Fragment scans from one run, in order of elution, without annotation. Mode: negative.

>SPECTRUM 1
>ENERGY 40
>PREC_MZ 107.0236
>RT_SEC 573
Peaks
61.2853: 21.85
66.0102: 43.02
107.0241: 100.00

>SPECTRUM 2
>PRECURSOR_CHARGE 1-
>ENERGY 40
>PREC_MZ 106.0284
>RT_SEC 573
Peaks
82.7628: 20.50
104.3431: 19.02
106.0290: 100.00

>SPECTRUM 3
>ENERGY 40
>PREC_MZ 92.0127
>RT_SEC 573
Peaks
53.0393: 13.04
65.0149: 43.12
66.0100: 100.00

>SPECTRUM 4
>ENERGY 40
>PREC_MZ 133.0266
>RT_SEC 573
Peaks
78.0101: 11.21
133.0275: 100.00

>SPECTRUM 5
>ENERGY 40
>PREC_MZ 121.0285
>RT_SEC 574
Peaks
65.0148: 39.61
66.0102: 39.24
70.0976: 25.68
89.9298: 26.55
93.0214: 83.45
94.0181: 47.21
94.0247: 100.00

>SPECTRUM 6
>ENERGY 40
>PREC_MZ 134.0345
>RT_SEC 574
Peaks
66.0100: 100.00
93.0209: 11.51
94.8784: 5.74
107.0242: 50.34
121.1235: 6.41
131.0482: 6.29
134.0354: 28.78

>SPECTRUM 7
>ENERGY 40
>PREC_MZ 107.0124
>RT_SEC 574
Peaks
64.9744: 17.90
66.0101: 28.91
70.0201: 18.26
107.0135: 100.00

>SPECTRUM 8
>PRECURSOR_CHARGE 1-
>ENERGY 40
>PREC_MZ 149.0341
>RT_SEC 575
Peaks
66.0100: 72.27
69.9310: 29.69
80.1103: 28.56
93.0213: 55.22
94.0287: 31.84
120.0322: 36.16
149.0350: 100.00

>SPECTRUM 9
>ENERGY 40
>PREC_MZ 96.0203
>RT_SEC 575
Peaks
54.1777: 7.60
60.1718: 7.50
64.3179: 7.97
96.0207: 100.00

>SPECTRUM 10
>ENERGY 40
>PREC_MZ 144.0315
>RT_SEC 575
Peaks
117.0217: 22.03
144.0323: 100.00

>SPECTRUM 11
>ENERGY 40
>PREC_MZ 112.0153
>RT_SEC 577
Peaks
78.7853: 5.02
112.0156: 100.00

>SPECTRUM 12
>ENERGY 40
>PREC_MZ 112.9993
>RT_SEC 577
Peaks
103.5165: 47.97
112.9996: 100.00

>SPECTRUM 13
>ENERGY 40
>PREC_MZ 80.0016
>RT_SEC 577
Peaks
51.1420: 17.07
58.0368: 16.81
80.0019: 100.00

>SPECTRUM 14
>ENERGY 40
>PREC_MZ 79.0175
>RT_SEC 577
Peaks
54.5918: 7.00
63.7526: 6.83
79.0180: 100.00

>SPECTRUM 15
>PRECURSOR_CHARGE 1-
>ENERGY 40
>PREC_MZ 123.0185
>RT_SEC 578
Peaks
94.0862: 9.47
111.9731: 9.73
123.0195: 100.00

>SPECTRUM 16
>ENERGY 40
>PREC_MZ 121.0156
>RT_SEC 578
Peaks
78.7984: 10.83
121.0166: 100.00

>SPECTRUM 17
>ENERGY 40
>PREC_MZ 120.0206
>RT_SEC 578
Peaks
65.0147: 2.13
66.0100: 12.56
93.0210: 100.00

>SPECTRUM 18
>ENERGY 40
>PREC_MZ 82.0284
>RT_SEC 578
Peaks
55.8086: 9.09
82.0288: 100.00

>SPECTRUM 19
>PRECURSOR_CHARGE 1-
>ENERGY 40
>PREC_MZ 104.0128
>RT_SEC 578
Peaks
71.7103: 29.00
104.0136: 100.00

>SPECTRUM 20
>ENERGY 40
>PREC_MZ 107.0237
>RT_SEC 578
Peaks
53.0436: 26.19
66.0099: 38.83
99.0346: 23.46
107.0244: 100.00

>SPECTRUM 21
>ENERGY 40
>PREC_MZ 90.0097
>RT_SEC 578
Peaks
65.6014: 12.82
84.8521: 13.22
90.0103: 100.00

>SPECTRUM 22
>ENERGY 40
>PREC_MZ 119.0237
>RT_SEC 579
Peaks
66.0100: 100.00
92.0135: 22.66
92.0260: 6.62
93.0214: 22.62

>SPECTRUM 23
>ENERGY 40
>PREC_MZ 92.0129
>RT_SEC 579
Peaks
60.8887: 14.40
65.0149: 56.42
66.0100: 100.00

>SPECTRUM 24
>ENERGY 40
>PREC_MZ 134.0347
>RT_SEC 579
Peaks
66.0101: 100.00
72.0035: 6.85
93.0212: 14.46
107.0243: 65.88
107.0373: 9.03
134.0352: 27.41

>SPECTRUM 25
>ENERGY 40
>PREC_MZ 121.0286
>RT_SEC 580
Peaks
65.0150: 42.50
66.0099: 31.77
93.0213: 72.08
94.0177: 45.36
94.0245: 100.00

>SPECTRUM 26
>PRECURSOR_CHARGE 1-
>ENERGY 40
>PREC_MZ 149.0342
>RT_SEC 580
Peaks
52.7237: 100.00
53.7468: 86.18
55.2678: 88.62
55.4036: 80.52

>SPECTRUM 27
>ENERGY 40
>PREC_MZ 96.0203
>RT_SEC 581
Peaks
59.3264: 9.41
74.6341: 7.12
75.5465: 7.54
96.0208: 100.00

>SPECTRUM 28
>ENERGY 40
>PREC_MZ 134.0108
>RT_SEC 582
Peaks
66.0102: 63.67
93.0215: 6.15
94.8904: 4.15
107.0241: 31.20
134.0117: 100.00

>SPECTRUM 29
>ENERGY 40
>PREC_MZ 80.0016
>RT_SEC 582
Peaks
52.4207: 18.46
71.4652: 18.02
73.8636: 15.62
80.0017: 100.00

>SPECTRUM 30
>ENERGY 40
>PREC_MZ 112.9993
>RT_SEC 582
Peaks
68.9964: 17.66
80.4077: 11.73
92.5343: 10.43
107.2146: 11.52
112.9999: 100.00

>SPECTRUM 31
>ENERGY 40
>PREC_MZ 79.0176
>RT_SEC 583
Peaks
66.3526: 73.73
75.8453: 73.73
79.0179: 100.00

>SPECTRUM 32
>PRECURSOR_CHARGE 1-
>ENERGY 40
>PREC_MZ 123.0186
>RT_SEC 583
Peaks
70.0985: 9.43
82.9653: 9.32
95.0253: 10.74
95.0786: 10.07
107.0568: 9.87
123.0196: 100.00

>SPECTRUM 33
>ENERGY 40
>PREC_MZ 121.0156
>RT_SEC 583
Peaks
107.1690: 12.15
121.0163: 100.00

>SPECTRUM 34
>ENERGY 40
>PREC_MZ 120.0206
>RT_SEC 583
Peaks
66.0100: 13.56
93.0209: 100.00

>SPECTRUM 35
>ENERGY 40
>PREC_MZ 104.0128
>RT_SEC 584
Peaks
70.1157: 44.70
70.6062: 35.30
104.0134: 100.00

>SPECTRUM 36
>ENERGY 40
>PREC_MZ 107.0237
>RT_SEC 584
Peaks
94.0267: 30.56
107.0245: 100.00

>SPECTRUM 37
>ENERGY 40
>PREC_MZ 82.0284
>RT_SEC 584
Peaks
67.1353: 10.21
82.0290: 100.00

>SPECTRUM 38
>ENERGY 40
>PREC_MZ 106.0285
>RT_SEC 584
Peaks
66.9448: 18.86
106.0292: 100.00

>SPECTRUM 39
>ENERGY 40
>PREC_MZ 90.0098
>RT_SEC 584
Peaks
54.4638: 16.28
55.4795: 17.13
64.5196: 17.26
84.9665: 19.19
90.0101: 100.00

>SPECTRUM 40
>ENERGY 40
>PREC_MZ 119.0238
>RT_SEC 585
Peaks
66.0101: 100.00
92.0132: 24.61
93.0212: 27.34
119.0206: 8.57

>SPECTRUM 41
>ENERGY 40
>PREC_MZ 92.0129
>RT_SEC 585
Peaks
65.0149: 51.44
66.0100: 100.00

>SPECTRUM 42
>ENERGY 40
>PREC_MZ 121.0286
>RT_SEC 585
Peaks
61.9611: 24.89
63.0875: 23.06
66.0102: 27.81
79.9380: 24.77
93.0213: 85.82
94.0247: 100.00

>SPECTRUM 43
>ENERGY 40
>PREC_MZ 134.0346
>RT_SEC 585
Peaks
66.0100: 100.00
93.0212: 13.15
107.0243: 53.97
134.0354: 30.43

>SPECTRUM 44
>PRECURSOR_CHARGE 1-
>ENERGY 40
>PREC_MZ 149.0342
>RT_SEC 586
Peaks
66.0101: 48.93
70.7837: 40.55
94.0295: 50.63
107.7659: 42.72
126.7455: 36.43
143.5476: 31.15
149.0353: 100.00

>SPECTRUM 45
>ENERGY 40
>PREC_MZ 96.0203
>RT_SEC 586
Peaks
51.4975: 8.81
51.8053: 9.28
88.5676: 8.54
89.4777: 9.05
96.0209: 100.00

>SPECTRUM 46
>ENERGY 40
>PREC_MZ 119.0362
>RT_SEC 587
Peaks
50.8769: 25.29
59.0360: 20.97
63.4799: 25.44
66.0099: 100.00
68.5314: 23.11
76.1179: 20.84
119.0379: 36.94

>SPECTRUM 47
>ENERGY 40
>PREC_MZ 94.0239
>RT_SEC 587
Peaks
66.0100: 100.00
94.0250: 87.99

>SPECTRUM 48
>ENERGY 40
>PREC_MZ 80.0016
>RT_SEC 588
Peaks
55.8913: 14.76
70.0678: 17.91
74.8886: 16.81
77.9765: 16.02
80.0017: 100.00

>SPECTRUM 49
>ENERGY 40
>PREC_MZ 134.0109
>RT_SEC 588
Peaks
66.0101: 60.45
93.0213: 7.35
107.0243: 34.16
134.0118: 100.00

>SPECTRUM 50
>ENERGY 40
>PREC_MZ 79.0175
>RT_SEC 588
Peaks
52.2160: 10.00
57.3533: 9.45
79.0178: 100.00

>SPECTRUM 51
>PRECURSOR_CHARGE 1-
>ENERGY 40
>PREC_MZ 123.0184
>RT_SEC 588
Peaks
63.9327: 84.60
118.5452: 87.41
123.0201: 100.00

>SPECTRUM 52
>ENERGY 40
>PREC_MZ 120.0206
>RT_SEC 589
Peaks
66.0100: 12.15
93.0211: 100.00

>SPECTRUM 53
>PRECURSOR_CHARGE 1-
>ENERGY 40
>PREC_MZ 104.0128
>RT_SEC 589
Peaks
51.0852: 34.55
100.2248: 27.71
104.0135: 100.00

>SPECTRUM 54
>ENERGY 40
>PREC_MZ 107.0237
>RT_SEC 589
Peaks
64.0070: 26.53
66.0101: 36.86
71.0965: 19.82
107.0244: 100.00

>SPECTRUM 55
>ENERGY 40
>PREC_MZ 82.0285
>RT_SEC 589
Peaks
60.1673: 9.00
60.3250: 10.23
63.4760: 8.71
70.4438: 10.26
82.0288: 100.00

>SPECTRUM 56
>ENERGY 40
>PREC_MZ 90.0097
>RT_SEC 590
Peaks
54.5044: 17.87
59.3155: 18.92
64.1324: 18.41
90.0101: 100.00

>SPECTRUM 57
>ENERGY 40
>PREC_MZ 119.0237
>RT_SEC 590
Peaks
66.0101: 100.00
92.0134: 32.18
93.0213: 22.66

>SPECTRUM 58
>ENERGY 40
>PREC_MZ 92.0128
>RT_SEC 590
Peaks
59.0732: 16.03
65.0149: 39.48
66.0101: 100.00
66.0201: 20.57

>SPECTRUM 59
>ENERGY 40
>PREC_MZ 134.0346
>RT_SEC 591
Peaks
66.0100: 100.00
93.0213: 10.38
107.0243: 52.47
131.0614: 6.08
134.0353: 29.29

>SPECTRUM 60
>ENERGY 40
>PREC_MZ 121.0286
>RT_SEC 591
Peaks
65.0150: 55.27
66.0103: 60.25
93.0205: 66.65
94.0181: 67.31
94.0248: 100.00
104.0830: 31.12

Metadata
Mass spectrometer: Thermo Orbitrap Exploris 120
Sample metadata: run type: pooled QC; material: Colon; chromatography: HILIC; Atlantis Premier BEH Z-HILIC Column (2.1 × 100 mm, 1.7 μm)
Project: Metabolic Flux Analysis of Glycolysis and the Pentose Phosphate Pathway Using U-¹³C-Glucose Stable Isotope Tracing in WT type and TIGAR-knockout HIEC-6 cells
Repository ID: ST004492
